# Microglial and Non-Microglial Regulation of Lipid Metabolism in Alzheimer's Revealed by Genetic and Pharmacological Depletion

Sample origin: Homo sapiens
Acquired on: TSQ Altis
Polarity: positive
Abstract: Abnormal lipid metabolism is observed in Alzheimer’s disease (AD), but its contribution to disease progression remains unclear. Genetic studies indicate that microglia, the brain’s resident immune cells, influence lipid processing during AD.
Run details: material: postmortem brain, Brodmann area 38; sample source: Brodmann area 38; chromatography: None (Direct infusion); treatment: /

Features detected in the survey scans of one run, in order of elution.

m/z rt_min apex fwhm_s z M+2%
602.9 6.65 6.3e5 8 - -
678.9 6.65 5.2e5 5 - -
659.9 6.67 7.5e5 9 - -
775.2 6.67 6.4e5 5 - -
758.9 6.67 4.7e5 3 - -
667.9 6.67 4.4e5 3 - -
614.9 6.67 4.3e5 13 - -
725.0 6.68 7.9e5 10 - -
745.8 6.68 7.7e5 5 - -
706.1 6.69 6.2e5 10 - -
809.7 6.69 6.1e5 10 - -
610.0 6.69 5.9e5 6 - -
934.7 6.69 5.2e5 8 - -
715.0 6.69 4.0e5 7 - -
727.8 6.69 3.9e5 7 - -
753.0 6.72 8.0e5 5 - -
621.6 6.72 5.8e5 5 - -
677.1 6.72 4.8e5 11 - -
870.1 6.72 4.0e5 9 - -
617.6 6.73 1.6e6 5 - -
735.0 6.73 6.8e5 12 - -
654.7 6.75 7.1e5 20 - -
777.0 6.75 6.9e5 6 - -
916.3 6.75 3.9e5 12 - -
730.7 6.76 6.7e5 26 - -
644.4 6.76 5.8e5 13 - -
654.3 6.76 4.4e5 9 - -
970.1 6.76 4.2e5 21 - -
718.2 6.77 5.0e5 7 - -
959.3 6.79 7.2e5 3 - -
959.8 6.79 7.0e5 18 - -
655.5 6.79 5.9e5 4 - -
620.0 6.79 4.5e5 20 - -
857.1 6.79 3.9e5 15 - -
652.0 6.80 8.1e5 6 - -
666.6 6.80 7.4e5 26 - -
723.9 6.80 7.2e5 11 - -
630.2 6.80 5.8e5 10 - -
640.7 6.81 6.9e5 25 - -
689.7 6.81 5.9e5 13 - -
847.4 6.81 4.2e5 10 - -
780.0 6.83 5.2e5 6 - -
672.7 6.83 4.9e5 7 - -
786.1 6.83 4.7e5 5 - -
710.9 6.84 7.3e5 8 - -
708.2 6.84 6.5e5 9 - -
611.4 6.84 5.5e5 6 - -
646.7 6.84 5.1e5 12 - -
606.8 6.84 4.6e5 5 - -
879.1 6.84 3.9e5 6 - -
729.5 6.85 4.4e5 8 - -
934.8 6.85 4.0e5 7 - -
649.5 6.88 6.0e5 7 - -
862.2 6.88 4.2e5 8 - -
899.3 6.88 4.1e5 6 - -
675.0 6.89 6.8e5 12 - -
913.4 6.91 4.4e5 5 - -
707.4 6.92 4.8e5 10 - -
692.2 6.93 7.8e5 26 - -
759.8 6.93 7.1e5 6 - -
